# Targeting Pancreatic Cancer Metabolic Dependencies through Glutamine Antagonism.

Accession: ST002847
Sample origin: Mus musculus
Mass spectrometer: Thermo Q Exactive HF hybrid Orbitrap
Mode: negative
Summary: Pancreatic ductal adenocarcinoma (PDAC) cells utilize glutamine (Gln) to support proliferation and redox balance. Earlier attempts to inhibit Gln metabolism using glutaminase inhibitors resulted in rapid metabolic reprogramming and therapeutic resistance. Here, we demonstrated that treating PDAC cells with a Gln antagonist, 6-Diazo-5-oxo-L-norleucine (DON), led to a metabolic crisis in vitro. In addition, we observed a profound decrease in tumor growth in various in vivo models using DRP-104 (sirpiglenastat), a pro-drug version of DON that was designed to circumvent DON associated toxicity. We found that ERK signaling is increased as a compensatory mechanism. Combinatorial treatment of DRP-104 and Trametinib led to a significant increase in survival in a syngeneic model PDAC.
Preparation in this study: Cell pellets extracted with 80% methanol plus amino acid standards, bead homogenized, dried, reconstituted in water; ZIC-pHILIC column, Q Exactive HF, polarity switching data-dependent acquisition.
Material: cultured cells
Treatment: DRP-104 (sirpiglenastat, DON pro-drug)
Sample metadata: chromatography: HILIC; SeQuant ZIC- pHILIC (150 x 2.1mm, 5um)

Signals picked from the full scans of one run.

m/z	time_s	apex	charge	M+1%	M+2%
94.907	640	4.4e4	-	-	-
232.859	640	3.2e4	-	-	-
234.930	642	7.9e4	-	-	-
199.953	642	4.4e4	-	-	-
292.891	643	1.9e5	-	-	-
364.888	643	1.3e5	1	22	-
234.921	643	1.3e5	-	-	-
154.946	643	1.2e5	-	-	-
254.938	643	3.7e4	-	-	-
293.890	643	3.5e4	-	-	-
290.905	643	3.4e4	-	-	-
87.971	643	3.1e4	-	-	-
294.888	643	2.6e4	-	-	-
310.901	645	1.2e5	1	19	-
208.881	645	5.6e4	-	-	-
92.911	645	5.4e4	-	-	-
346.877	645	4.5e4	-	-	-
132.895	645	4.4e4	-	-	-
134.836	645	4.4e4	-	-	-
132.840	645	4.0e4	-	-	-
94.907	645	3.8e4	-	-	-
320.006	645	3.6e4	-	-	-
98.948	645	3.0e4	-	-	-
438.983	645	2.9e4	-	-	-
134.893	646	1.6e5	-	-	-
318.009	646	9.9e4	-	-	-
239.076	646	7.1e4	-	-	-
211.083	646	6.8e4	-	-	-
282.032	646	6.7e4	-	-	-
211.057	646	6.4e4	-	-	-
78.019	646	6.0e4	-	-	-
248.070	646	4.4e4	-	-	-
140.974	646	3.4e4	-	-	-
173.956	646	3.2e4	-	-	-
195.975	646	2.8e4	-	-	-
361.006	647	1.7e5	-	-	-
242.010	647	1.5e5	-	-	-
121.923	647	1.1e5	-	-	-
96.951	647	1.1e5	-	-	-
318.010	647	9.9e4	-	-	-
